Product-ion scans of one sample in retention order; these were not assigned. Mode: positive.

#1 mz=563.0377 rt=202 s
mz[364.0067]=227
mz[344.9931]=323
mz[313.0127]=422
mz[311.0422]=367
mz[311.0175]=565
mz[296.0115]=356
mz[295.1411]=213
mz[295.1151]=231
mz[295.0087]=1486
mz[294.0142]=2126
mz[293.0630]=205
mz[293.0123]=10000
mz[291.0129]=209
mz[271.0323]=326
mz[248.2076]=205
mz[235.0448]=308
mz[200.9580]=202
mz[199.9520]=359
mz[158.9030]=249
mz[112.1114]=264

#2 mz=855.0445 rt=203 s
mz[637.0060]=875
mz[621.0113]=850
mz[620.0101]=656
mz[618.9960]=2368
mz[600.9890]=695
mz[597.0051]=1287
mz[581.9947]=708
mz[580.9976]=721
mz[566.8912]=695
mz[539.9465]=759
mz[467.4955]=772
mz[423.0357]=630
mz[364.0219]=721
mz[357.0313]=721
mz[333.0002]=850
mz[321.2184]=669
mz[317.0209]=798
mz[316.9939]=1866
mz[315.9980]=1711
mz[314.9927]=10000
mz[295.0191]=669
mz[294.0152]=2252
mz[293.0140]=4685
mz[284.6991]=669
mz[272.0234]=811
mz[271.0275]=939
mz[263.9560]=746
mz[187.9883]=656

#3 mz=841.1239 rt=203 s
mz[620.0033]=346
mz[599.0021]=377
mz[597.0081]=1131
mz[585.0235]=309
mz[579.9984]=482
mz[579.0068]=878
mz[574.1085]=327
mz[565.0332]=359
mz[563.0342]=365
mz[552.9114]=414
mz[326.9839]=315
mz[314.9939]=3455
mz[311.0227]=556
mz[308.9915]=426
mz[303.0721]=612
mz[303.0449]=346
mz[302.0742]=896
mz[301.0713]=6099
mz[298.0074]=389
mz[297.0027]=637
mz[296.0096]=1026
mz[295.0085]=3232
mz[294.0153]=2207
mz[293.0123]=10000
mz[271.0322]=779
mz[258.2927]=408
mz[225.1723]=396
mz[201.9569]=414

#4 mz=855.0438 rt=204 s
mz[756.8797]=721
mz[658.9852]=676
mz[658.9240]=765
mz[637.0041]=765
mz[625.0186]=691
mz[619.9854]=706
mz[618.9985]=2014
mz[607.0045]=1721
mz[601.0435]=676
mz[598.5468]=676
mz[583.0606]=883
mz[581.9955]=735
mz[579.9973]=779
mz[486.9023]=794
mz[461.4936]=721
mz[404.9208]=676
mz[324.7200]=691
mz[316.9894]=1427
mz[315.9953]=3323
mz[314.9932]=10000
mz[310.9814]=706
mz[308.9845]=1588
mz[295.0108]=691
mz[294.0209]=765
mz[293.0117]=4456
mz[271.0345]=1177
mz[222.0542]=750
mz[114.8818]=1014

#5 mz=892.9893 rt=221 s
mz[648.9733]=1266
mz[647.9734]=1053
mz[646.9702]=3274
mz[633.5552]=1053
mz[629.9886]=1003
mz[628.9788]=2352
mz[627.9863]=987
mz[626.9849]=1677
mz[625.9840]=1431
mz[624.9913]=3340
mz[623.7559]=1184
mz[608.9716]=1151
mz[607.9792]=954
mz[606.9839]=1118
mz[378.9952]=1036
mz[358.9846]=1464
mz[330.9795]=2418
mz[329.9888]=1069
mz[328.9823]=10000
mz[325.0026]=1234
mz[312.0005]=1003
mz[308.9994]=2566
mz[308.0452]=938
mz[308.0090]=1514
mz[307.0578]=1415
mz[307.0024]=7617
mz[288.0272]=1283
mz[285.0161]=2812

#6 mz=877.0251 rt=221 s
mz[591.0157]=356
mz[310.9925]=213
mz[310.0010]=476
mz[309.0398]=224
mz[308.9981]=2620
mz[308.0034]=1041
mz[307.0013]=10000
mz[287.0162]=250

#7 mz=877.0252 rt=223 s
mz[874.8456]=657
mz[782.0396]=703
mz[747.7561]=855
mz[742.9745]=977
mz[644.9203]=977
mz[594.9521]=809
mz[551.0428]=672
mz[548.9962]=764
mz[530.0237]=779
mz[518.0372]=672
mz[467.0397]=641
mz[436.9975]=626
mz[425.1602]=1053
mz[367.9464]=1099
mz[332.9805]=1206
mz[331.9730]=748
mz[328.9763]=931
mz[310.0005]=1069
mz[308.9984]=2993
mz[308.3697]=611
mz[308.0974]=748
mz[308.0695]=886
mz[307.9978]=672
mz[307.0654]=794
mz[307.0011]=10000
mz[271.0536]=794
mz[163.0265]=977
mz[114.0860]=809

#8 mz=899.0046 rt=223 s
mz[820.0206]=785
mz[806.7594]=1037
mz[805.9804]=845
mz[800.9412]=963
mz[747.9899]=829
mz[724.8848]=859
mz[692.4204]=948
mz[645.9492]=785
mz[640.8060]=845
mz[626.9871]=756
mz[614.0184]=889
mz[613.0825]=756
mz[612.9926]=1185
mz[522.8445]=785
mz[476.0748]=874
mz[473.0391]=859
mz[448.9594]=919
mz[332.9874]=741
mz[330.9762]=1896
mz[329.9866]=2815
mz[328.9831]=10000
mz[328.8918]=1482
mz[308.9991]=1777
mz[308.0090]=919
mz[306.9966]=2252
mz[241.9119]=726
mz[135.0043]=845
mz[107.9679]=874

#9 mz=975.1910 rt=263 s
mz[665.1154]=374
mz[659.0942]=215
mz[357.0420]=632
mz[356.0470]=1298
mz[355.0435]=10000
mz[333.0615]=1002

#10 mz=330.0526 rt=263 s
mz[315.0877]=4153
mz[314.1780]=7998
mz[311.0743]=7075
mz[306.0675]=3538
mz[286.9442]=6768
mz[257.7179]=6924
mz[248.1325]=7998
mz[244.0751]=7231
mz[232.9253]=4768
mz[230.0489]=5537
mz[212.0296]=6616
mz[207.1292]=10000
mz[194.9253]=6616
mz[183.1034]=9844
mz[170.0557]=9536
mz[125.0190]=7847
mz[87.0520]=3845

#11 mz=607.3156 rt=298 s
mz[563.2430]=742
mz[548.0280]=519
mz[516.7578]=544
mz[511.9067]=494
mz[508.8259]=445
mz[469.8710]=544
mz[465.9836]=593
mz[460.7117]=630
mz[435.9469]=494
mz[427.2370]=445
mz[417.0059]=470
mz[399.9154]=532
mz[394.9971]=556
mz[370.7814]=569
mz[368.8967]=828
mz[347.0428]=544
mz[280.1967]=1137
mz[279.1914]=2163
mz[278.1891]=10000
mz[256.8505]=556
mz[250.9272]=445
mz[246.9688]=680
mz[233.1340]=1113
mz[212.0005]=655
mz[207.1199]=445
mz[146.8753]=581
mz[117.0710]=939
mz[105.0688]=878

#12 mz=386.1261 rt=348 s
mz[320.1478]=1674
mz[294.0728]=1157
mz[293.1360]=1301
mz[273.1390]=1033
mz[245.1039]=2211
mz[236.9716]=1033
mz[232.1242]=2231
mz[231.1203]=2976
mz[230.1082]=2788
mz[229.1075]=10000
mz[225.8975]=1136
mz[215.0927]=3306
mz[202.0961]=2458
mz[194.8585]=1095
mz[173.0569]=1157
mz[172.0445]=1116
mz[158.0144]=1053
mz[156.1035]=1426
mz[156.0126]=2231
mz[138.9080]=1157
mz[133.0721]=1095
mz[124.9655]=1405
mz[123.1145]=1260
mz[121.0979]=1074
mz[108.0419]=1880
mz[106.0623]=1447
mz[102.0886]=1013
mz[93.0578]=1426

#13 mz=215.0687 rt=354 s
mz[213.1101]=1886
mz[212.1058]=10000
mz[202.1573]=1360
mz[190.0462]=2456
mz[184.1114]=8423
mz[181.0859]=2280
mz[168.0807]=1842
mz[157.0837]=3333
mz[156.0762]=2544
mz[154.0636]=3027
mz[148.0678]=3201
mz[129.0745]=2939
mz[127.9994]=2324
mz[118.9201]=3596
mz[117.1060]=2588
mz[116.9641]=1360
mz[102.9985]=1710
mz[102.0163]=1404
mz[98.9871]=2018
mz[97.9907]=2062
mz[97.9651]=2896
mz[95.0824]=2676
mz[82.9798]=1798

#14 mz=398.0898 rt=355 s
mz[398.0888]=5151
mz[394.1162]=1385
mz[388.0623]=2446
mz[370.1269]=1428
mz[338.1223]=1472
mz[337.1183]=3616
mz[336.1157]=2922
mz[335.1034]=1624
mz[334.0884]=3442
mz[331.7532]=1385
mz[328.0818]=3635
mz[317.0882]=2035
mz[316.0824]=10000
mz[314.1354]=1493
mz[310.0723]=1775
mz[298.0753]=3203
mz[297.9926]=1559
mz[294.1022]=1904
mz[292.0838]=2035
mz[280.0643]=3789
mz[276.0908]=5151
mz[269.0960]=1904
mz[268.0923]=6431
mz[259.0810]=1364
mz[258.0813]=7119
mz[256.0576]=1666
mz[240.0664]=4092
mz[176.0572]=1428

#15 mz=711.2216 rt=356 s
mz[711.2203]=449
mz[439.1212]=326
mz[418.1037]=526
mz[417.1037]=1819
mz[416.0999]=10000
mz[402.0817]=207
mz[400.0906]=419
mz[399.0924]=2336
mz[398.0898]=9497
mz[388.0641]=291
mz[370.0564]=234
mz[347.1027]=286
mz[337.1208]=1088
mz[336.1203]=2073
mz[314.1353]=252
mz[299.8416]=210

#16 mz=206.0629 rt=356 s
mz[194.1265]=2529
mz[185.1154]=3850
mz[184.1073]=10000
mz[166.1071]=2874
mz[150.0677]=3333
mz[134.0657]=2356
mz[119.0849]=3679
mz[105.1217]=2184
mz[84.9923]=2874
mz[83.0552]=2529
mz[65.8868]=3162

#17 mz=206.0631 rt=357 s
mz[199.0572]=2917
mz[184.1110]=10000
mz[149.0952]=3215
mz[147.0607]=4048
mz[134.0933]=3452
mz[125.0854]=3511
mz[123.0769]=3928
mz[121.0760]=3809
mz[115.0008]=4106

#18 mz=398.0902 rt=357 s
mz[398.0923]=4824
mz[389.0767]=1123
mz[388.0660]=1544
mz[370.0513]=1105
mz[360.0798]=1385
mz[347.0905]=1685
mz[342.0975]=1526
mz[337.1208]=4280
mz[336.1176]=10000
mz[334.0959]=8262
mz[328.0845]=1913
mz[318.0902]=1210
mz[317.0849]=2070
mz[316.0837]=5928
mz[298.0735]=2913
mz[294.0987]=2737
mz[292.0904]=1492
mz[277.0876]=1842
mz[276.0890]=6543
mz[274.0739]=1263
mz[268.0950]=5581
mz[259.0212]=1263
mz[258.0796]=4509
mz[257.0658]=1351
mz[240.0691]=2754
mz[193.9216]=1385
mz[185.1153]=1070
mz[101.8878]=1140

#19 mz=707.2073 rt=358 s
mz[670.9738]=391
mz[590.1221]=398
mz[439.1167]=676
mz[434.1012]=443
mz[417.1035]=1074
mz[416.1010]=7476
mz[409.6618]=398
mz[406.0712]=579
mz[399.2155]=391
mz[399.0901]=391
mz[398.0899]=9653
mz[394.0765]=563
mz[390.0917]=398
mz[374.3302]=488
mz[352.0934]=421
mz[346.0986]=616
mz[338.1241]=759
mz[337.1230]=1329
mz[336.1177]=10000
mz[255.8444]=511
mz[240.0677]=496
mz[233.1343]=473
mz[229.8255]=481
mz[224.9333]=466
mz[185.0775]=428
mz[184.0706]=699
mz[164.9178]=406
mz[140.8476]=413

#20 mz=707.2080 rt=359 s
mz[704.1818]=842
mz[703.5594]=822
mz[523.8947]=1135
mz[500.8168]=1076
mz[448.0161]=881
mz[417.1029]=842
mz[416.1923]=1233
mz[416.1479]=939
mz[416.1020]=6616
mz[410.0603]=920
mz[398.0904]=10000
mz[396.9350]=803
mz[393.0630]=920
mz[388.0853]=1096
mz[355.1215]=1155
mz[337.1228]=1566
mz[336.1193]=7378
mz[334.0890]=1037
mz[331.9269]=1116
mz[306.1532]=822
mz[298.0817]=1057
mz[268.0962]=998
mz[253.0507]=1272
mz[186.0741]=1174
mz[185.1640]=1116
mz[185.0721]=978
mz[184.1618]=1389
mz[184.0733]=5537

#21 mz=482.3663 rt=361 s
mz[479.3251]=820
mz[446.0999]=1241
mz[424.0135]=726
mz[415.1123]=750
mz[406.0592]=1194
mz[387.1113]=1030
mz[376.9507]=1007
mz[345.9660]=913
mz[338.1166]=726
mz[337.1254]=2529
mz[336.3606]=843
mz[336.1910]=820
mz[336.1175]=10000
mz[334.8965]=890
mz[328.7657]=937
mz[316.8545]=1100
mz[308.0802]=1077
mz[289.2555]=1359
mz[281.9519]=1241
mz[278.8892]=1007
mz[276.8281]=1147
mz[268.0933]=1124
mz[267.8785]=797
mz[226.8669]=1171
mz[215.2490]=1428
mz[177.0558]=1288
mz[137.1006]=726
mz[135.0090]=1639

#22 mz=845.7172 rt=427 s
mz[845.7233]=1552
mz[784.5591]=898
mz[689.6586]=857
mz[665.9470]=816
mz[661.6182]=2856
mz[579.8472]=844
mz[579.5504]=871
mz[577.5091]=1388
mz[540.6110]=735
mz[516.4995]=830
mz[509.9872]=748
mz[426.0538]=721
mz[350.9193]=762
mz[346.8201]=966
mz[346.0209]=980
mz[311.0211]=803
mz[264.2593]=762
mz[185.0793]=2177
mz[184.0706]=10000
mz[160.1204]=1157
mz[156.1904]=748
mz[147.0028]=776
mz[145.0474]=830
mz[134.9949]=952
mz[132.9883]=912
mz[124.9987]=816
mz[90.9735]=816
mz[80.9472]=1047

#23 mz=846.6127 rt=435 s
mz[787.5070]=713
mz[722.4717]=689
mz[721.4911]=677
mz[721.2487]=689
mz[676.8099]=724
mz[662.6116]=1532
mz[661.6093]=1093
mz[660.6169]=665
mz[610.7506]=701
mz[594.6118]=701
mz[572.7773]=701
mz[516.9014]=807
mz[372.7470]=1247
mz[366.1253]=784
mz[339.2866]=689
mz[331.0724]=665
mz[283.0240]=689
mz[265.2522]=1081
mz[185.0746]=713
mz[184.0710]=10000
mz[162.0480]=736
mz[158.9678]=665
mz[140.0654]=844
mz[129.0133]=903
mz[116.0349]=701
mz[104.1049]=748
mz[101.0686]=772
mz[86.0918]=677

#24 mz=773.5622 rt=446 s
mz[771.6381]=2322
mz[771.4559]=1425
mz[631.5637]=1362
mz[631.2141]=1517
mz[628.5351]=2693
mz[618.0925]=1146
mz[601.5198]=1270
mz[566.5254]=1146
mz[545.0291]=1703
mz[542.8083]=1362
mz[538.8325]=1517
mz[513.8594]=1146
mz[497.0640]=1393
mz[496.3463]=1455
mz[492.3462]=1517
mz[460.1433]=1641
mz[455.1718]=1083
mz[451.1516]=1672
mz[377.7415]=1703
mz[337.7247]=1332
mz[267.2795]=2136
mz[251.1251]=1888
mz[208.8855]=1300
mz[185.0692]=1300
mz[184.0720]=10000
mz[146.9883]=1919
mz[123.1199]=2354
mz[109.1005]=1393

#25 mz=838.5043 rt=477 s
mz[836.6683]=1260
mz[835.6010]=1384
mz[782.5610]=3264
mz[779.5541]=1364
mz[779.4958]=1116
mz[725.5864]=1136
mz[724.4810]=1364
mz[629.5535]=1095
mz[578.5379]=1157
mz[577.5160]=1715
mz[576.5068]=1322
mz[575.4995]=1942
mz[542.7355]=1198
mz[535.8201]=1157
mz[479.3468]=1757
mz[478.7246]=1095
mz[450.9119]=1095
mz[357.0801]=1136
mz[303.9384]=1136
mz[299.8212]=1178
mz[273.9645]=1301
mz[263.2459]=1528
mz[207.9962]=1364
mz[205.0964]=1219
mz[200.8622]=1157
mz[184.0727]=10000
mz[146.9862]=1467
mz[87.1002]=1074

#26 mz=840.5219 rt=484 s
mz[838.5006]=1648
mz[837.6936]=1265
mz[796.4855]=1265
mz[783.5656]=1964
mz[782.5622]=2371
mz[780.5815]=1355
mz[778.7333]=1196
mz[777.5909]=1489
mz[776.4661]=1151
mz[770.5723]=1219
mz[745.4999]=1400
mz[724.4835]=1151
mz[723.4896]=1603
mz[657.5899]=1625
mz[656.5731]=2483
mz[579.5244]=2054
mz[577.5128]=1941
mz[563.6047]=1219
mz[555.1697]=1287
mz[488.2745]=1444
mz[486.9529]=1129
mz[481.3234]=1355
mz[357.0677]=1219
mz[185.0826]=1174
mz[184.0722]=10000
mz[104.0988]=1129
mz[91.0492]=1467
mz[86.0964]=1512

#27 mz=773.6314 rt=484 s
mz[771.7426]=751
mz[771.5104]=1010
mz[722.5459]=751
mz[675.6132]=640
mz[661.6131]=997
mz[636.5491]=677
mz[633.5783]=1010
mz[632.6530]=1207
mz[632.5530]=1035
mz[631.5584]=862
mz[599.5076]=690
mz[591.5405]=677
mz[547.0774]=764
mz[450.3198]=640
mz[385.2744]=690
mz[370.7995]=887
mz[339.2736]=813
mz[337.2936]=702
mz[307.1761]=665
mz[261.9405]=640
mz[246.9369]=751
mz[235.1599]=690
mz[185.0748]=1343
mz[184.0696]=10000
mz[137.1234]=628
mz[125.0001]=1047
mz[121.0998]=985
mz[53.0504]=702

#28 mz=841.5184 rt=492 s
mz[839.5128]=714
mz[838.6343]=714
mz[784.5719]=1262
mz[782.5605]=1619
mz[780.5427]=1399
mz[723.4961]=988
mz[659.5862]=714
mz[656.5774]=1152
mz[648.9639]=714
mz[634.5810]=796
mz[599.5055]=1193
mz[579.5333]=823
mz[578.5206]=699
mz[577.5714]=823
mz[570.9449]=905
mz[505.3562]=754
mz[324.9988]=714
mz[323.3202]=768
mz[290.0978]=782
mz[233.0192]=699
mz[204.0877]=699
mz[186.0796]=754
mz[185.0756]=864
mz[184.0725]=10000
mz[168.0653]=809
mz[124.9944]=754
mz[120.9623]=878
mz[91.0361]=754

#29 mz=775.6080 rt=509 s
mz[775.5983]=853
mz[772.5728]=823
mz[758.5032]=883
mz[675.6218]=1118
mz[661.6220]=1074
mz[633.5764]=823
mz[631.5665]=1647
mz[630.5410]=735
mz[605.5673]=1074
mz[603.5322]=750
mz[597.4947]=1265
mz[577.5569]=883
mz[475.1902]=735
mz[334.9544]=735
mz[319.2970]=765
mz[264.2627]=897
mz[247.2405]=897
mz[195.0000]=779
mz[186.0689]=897
mz[185.0992]=794
mz[185.0747]=1367
mz[184.0996]=1088
mz[184.0722]=10000
mz[164.0077]=823
mz[146.9812]=794
mz[137.1307]=1074
mz[135.1175]=750
mz[117.0888]=779

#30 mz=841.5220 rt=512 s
mz[839.6841]=692
mz[838.6614]=957
mz[837.6509]=738
mz[784.5849]=1084
mz[783.5587]=2157
mz[782.5580]=2883
mz[780.5422]=738
mz[780.4045]=773
mz[724.4850]=704
mz[723.4918]=1038
mz[661.6008]=715
mz[599.5062]=738
mz[579.5239]=1223
mz[577.5214]=704
mz[575.4943]=738
mz[573.2024]=704
mz[380.9901]=669
mz[341.3035]=704
mz[264.2672]=634
mz[235.0107]=750
mz[185.0803]=634
mz[184.1077]=876
mz[184.0720]=10000
mz[146.9869]=738
mz[142.0486]=657
mz[124.9964]=727
mz[97.0953]=692
mz[86.0945]=796

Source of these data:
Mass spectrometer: maXis
Preparation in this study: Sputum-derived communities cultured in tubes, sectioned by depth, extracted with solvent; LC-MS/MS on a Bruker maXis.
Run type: standard
Title: 3D WinCF Tubes
